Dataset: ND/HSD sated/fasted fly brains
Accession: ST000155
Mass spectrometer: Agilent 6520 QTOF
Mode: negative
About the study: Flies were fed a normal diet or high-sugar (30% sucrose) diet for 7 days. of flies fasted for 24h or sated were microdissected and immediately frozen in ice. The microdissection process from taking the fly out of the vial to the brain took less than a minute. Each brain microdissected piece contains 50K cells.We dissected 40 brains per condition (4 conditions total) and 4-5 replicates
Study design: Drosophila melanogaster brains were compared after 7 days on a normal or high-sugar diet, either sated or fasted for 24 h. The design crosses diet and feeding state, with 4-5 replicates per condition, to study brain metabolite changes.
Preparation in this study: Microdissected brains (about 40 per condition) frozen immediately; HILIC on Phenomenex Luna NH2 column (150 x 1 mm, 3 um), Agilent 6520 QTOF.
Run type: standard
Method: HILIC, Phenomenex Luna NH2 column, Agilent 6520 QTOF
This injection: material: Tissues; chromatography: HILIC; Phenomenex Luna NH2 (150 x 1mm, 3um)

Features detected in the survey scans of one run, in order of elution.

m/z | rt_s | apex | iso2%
247.048 | 2091 | 1.1e3 | -
233.044 | 2092 | 1.2e3 | -
330.987 | 2092 | 5.9e2 | -
173.075 | 2092 | 5.5e2 | -
287.910 | 2093 | 9.3e2 | -
294.893 | 2093 | 7.7e2 | -
195.029 | 2093 | 6.8e2 | -
374.853 | 2094 | 7.1e2 | -
263.040 | 2094 | 5.4e2 | -
177.042 | 2095 | 1.1e3 | -
311.907 | 2095 | 7.8e2 | -
434.971 | 2095 | 6.3e2 | -
121.031 | 2096 | 1.2e3 | -
458.825 | 2096 | 7.4e2 | -
253.019 | 2097 | 9.5e2 | -
370.867 | 2097 | 9.3e2 | -
417.072 | 2098 | 6.7e2 | -
94.981 | 2098 | 5.7e2 | -
364.889 | 2099 | 8.8e2 | -
272.881 | 2099 | 7.3e2 | -
212.916 | 2099 | 6.8e2 | -
727.992 | 2099 | 6.0e2 | -
435.085 | 2100 | 1.3e3 | -
318.889 | 2100 | 7.9e2 | -
193.054 | 2101 | 1.1e3 | -
227.202 | 2102 | 7.4e2 | -
152.931 | 2103 | 9.0e2 | -
354.853 | 2103 | 7.7e2 | -
254.906 | 2103 | 6.8e2 | -
807.993 | 2103 | 6.7e2 | -
1042.035 | 2103 | 6.2e2 | -
314.900 | 2103 | 6.0e2 | -
173.077 | 2103 | 5.8e2 | -
958.972 | 2104 | 9.0e2 | -
209.067 | 2104 | 7.3e2 | -
235.183 | 2104 | 7.1e2 | -
199.167 | 2104 | 6.2e2 | -
430.834 | 2104 | 5.5e2 | -
233.045 | 2105 | 1.4e3 | -
247.045 | 2105 | 1.1e3 | -
138.939 | 2105 | 1.1e3 | -
137.936 | 2105 | 7.3e2 | -
272.876 | 2106 | 5.5e2 | -
261.058 | 2107 | 7.7e2 | -
294.888 | 2107 | 6.6e2 | -
186.973 | 2108 | 1.0e3 | -
1042.042 | 2108 | 6.8e2 | -
312.981 | 2109 | 7.0e2 | -
214.913 | 2111 | 1.1e3 | -
364.892 | 2111 | 8.2e2 | -
205.159 | 2111 | 6.8e2 | -
458.830 | 2111 | 6.7e2 | -
212.916 | 2111 | 5.5e2 | -
141.014 | 2112 | 6.7e2 | -
417.076 | 2112 | 5.8e2 | -
473.848 | 2113 | 1.3e3 | -
339.899 | 2113 | 6.6e2 | -
1031.981 | 2113 | 6.5e2 | -
192.903 | 2114 | 1.2e3 | -
318.887 | 2114 | 8.3e2 | -
354.858 | 2114 | 6.4e2 | -
195.035 | 2114 | 5.8e2 | -
314.904 | 2117 | 7.1e2 | -
196.903 | 2118 | 7.0e2 | -
605.995 | 2118 | 5.5e2 | -
312.909 | 2119 | 1.4e3 | -
193.058 | 2119 | 6.7e2 | -
256.237 | 2120 | 5.5e2 | -
533.810 | 2121 | 6.2e2 | -
311.907 | 2123 | 5.6e2 | -
212.911 | 2123 | 5.5e2 | -
440.870 | 2124 | 8.1e2 | -
134.974 | 2124 | 7.7e2 | -
473.842 | 2125 | 1.3e3 | -
293.893 | 2125 | 8.8e2 | -
294.889 | 2125 | 7.3e2 | -
176.980 | 2125 | 5.3e2 | -
209.070 | 2126 | 7.3e2 | -
330.914 | 2126 | 7.2e2 | -
135.971 | 2126 | 5.8e2 | -
536.810 | 2127 | 6.0e2 | -
174.060 | 2127 | 5.4e2 | -
254.903 | 2128 | 6.1e2 | -
706.997 | 2128 | 5.7e2 | -
311.904 | 2129 | 6.3e2 | -
417.072 | 2129 | 5.6e2 | -
156.948 | 2132 | 1.0e3 | -
287.910 | 2132 | 8.4e2 | -
458.832 | 2133 | 5.3e2 | -
270.884 | 2134 | 1.2e3 | -
997.022 | 2134 | 1.2e3 | -
235.185 | 2134 | 5.6e2 | -
177.043 | 2135 | 7.0e2 | -
983.982 | 2136 | 7.3e2 | -
212.075 | 2136 | 6.1e2 | -
272.880 | 2138 | 5.8e2 | -
457.830 | 2140 | 6.8e2 | -
265.146 | 2142 | 8.0e2 | -
212.912 | 2142 | 6.4e2 | -
318.887 | 2143 | 8.7e2 | -
370.871 | 2143 | 8.6e2 | -
253.020 | 2143 | 6.0e2 | -
259.920 | 2144 | 7.6e2 | -
314.901 | 2144 | 6.3e2 | -
274.880 | 2145 | 8.0e2 | -
235.181 | 2145 | 7.8e2 | -
440.874 | 2145 | 7.6e2 | -
352.859 | 2146 | 1.0e3 | -
265.148 | 2147 | 8.5e2 | -
380.904 | 2147 | 6.8e2 | -
294.891 | 2147 | 6.6e2 | -
199.169 | 2149 | 8.9e2 | -
214.909 | 2149 | 7.3e2 | -
134.973 | 2149 | 6.2e2 | -
374.853 | 2149 | 6.1e2 | -
176.932 | 2149 | 5.5e2 | -
958.974 | 2151 | 8.8e2 | -
263.042 | 2151 | 5.7e2 | -
209.067 | 2153 | 7.6e2 | -
275.108 | 2153 | 5.8e2 | -
212.075 | 2154 | 7.7e2 | -
193.051 | 2155 | 7.6e2 | -
212.918 | 2155 | 6.3e2 | -
287.908 | 2155 | 5.4e2 | -
205.160 | 2156 | 6.5e2 | -
1031.978 | 2156 | 6.3e2 | -
254.905 | 2157 | 7.3e2 | -
259.918 | 2158 | 6.1e2 | -
536.803 | 2158 | 5.8e2 | -
352.857 | 2160 | 1.2e3 | -
354.855 | 2160 | 6.0e2 | -
330.917 | 2161 | 5.9e2 | -
440.873 | 2162 | 8.2e2 | -
253.020 | 2163 | 9.4e2 | -
173.079 | 2163 | 6.1e2 | -
196.905 | 2163 | 5.9e2 | -
138.939 | 2164 | 8.3e2 | -
205.158 | 2164 | 6.6e2 | -
150.936 | 2165 | 1.1e3 | -
98.954 | 2165 | 5.6e2 | -
314.902 | 2166 | 7.4e2 | -
380.902 | 2166 | 6.0e2 | -
233.043 | 2167 | 1.1e3 | -
311.903 | 2167 | 6.0e2 | -
129.091 | 2168 | 6.3e2 | -
415.874 | 2168 | 5.3e2 | -
176.927 | 2169 | 7.8e2 | -
135.971 | 2171 | 7.8e2 | -
235.183 | 2172 | 7.8e2 | -
1042.039 | 2172 | 5.6e2 | -
150.939 | 2173 | 1.1e3 | -
983.989 | 2173 | 9.9e2 | -
552.824 | 2173 | 5.6e2 | -
196.901 | 2174 | 6.4e2 | -
294.887 | 2175 | 6.5e2 | -
120.038 | 2176 | 8.3e2 | -
254.902 | 2176 | 6.7e2 | -
536.806 | 2176 | 5.7e2 | -
173.078 | 2176 | 5.3e2 | -
214.913 | 2178 | 1.1e3 | -
287.909 | 2178 | 6.8e2 | -
358.878 | 2180 | 7.6e2 | -
176.931 | 2180 | 6.3e2 | -
380.904 | 2180 | 6.0e2 | -
161.028 | 2180 | 5.6e2 | -
195.032 | 2181 | 5.7e2 | -
265.148 | 2182 | 9.0e2 | -
364.888 | 2182 | 7.0e2 | -
287.911 | 2183 | 8.5e2 | -
440.875 | 2183 | 7.6e2 | -
253.019 | 2183 | 7.5e2 | -
578.818 | 2183 | 6.1e2 | -
386.821 | 2183 | 5.5e2 | -
176.928 | 2185 | 7.4e2 | -
121.031 | 2185 | 7.0e2 | -
173.075 | 2185 | 5.8e2 | -
233.922 | 2186 | 1.4e3 | -
727.996 | 2186 | 5.8e2 | -
285.045 | 2188 | 1.0e3 | -
259.922 | 2188 | 6.8e2 | -
354.856 | 2188 | 5.5e2 | -
1015.992 | 2191 | 6.6e2 | -
330.914 | 2191 | 6.6e2 | -
440.867 | 2191 | 5.7e2 | -
364.892 | 2192 | 5.8e2 | -
259.918 | 2193 | 8.2e2 | -
214.909 | 2193 | 5.7e2 | -
458.828 | 2194 | 5.4e2 | -
311.908 | 2196 | 6.0e2 | -
233.045 | 2197 | 1.0e3 | -
272.881 | 2197 | 6.2e2 | -
287.911 | 2198 | 6.5e2 | -
370.864 | 2199 | 6.9e2 | -
274.880 | 2200 | 7.7e2 | -
205.159 | 2200 | 6.5e2 | -
247.050 | 2203 | 1.3e3 | -
294.890 | 2203 | 7.5e2 | -
247.046 | 2204 | 1.4e3 | -
176.980 | 2204 | 5.3e2 | -
176.931 | 2205 | 6.8e2 | -
152.929 | 2207 | 8.8e2 | -
417.072 | 2207 | 7.9e2 | -
330.915 | 2207 | 6.6e2 | -
370.865 | 2208 | 8.1e2 | -
293.889 | 2209 | 6.9e2 | -
794.005 | 2209 | 5.9e2 | -
214.915 | 2210 | 9.3e2 | -
138.938 | 2211 | 8.6e2 | -
177.042 | 2212 | 9.3e2 | -
352.861 | 2213 | 8.6e2 | -
257.921 | 2213 | 7.0e2 | -
259.922 | 2213 | 6.2e2 | -
260.919 | 2215 | 5.3e2 | -
194.900 | 2216 | 6.8e2 | -
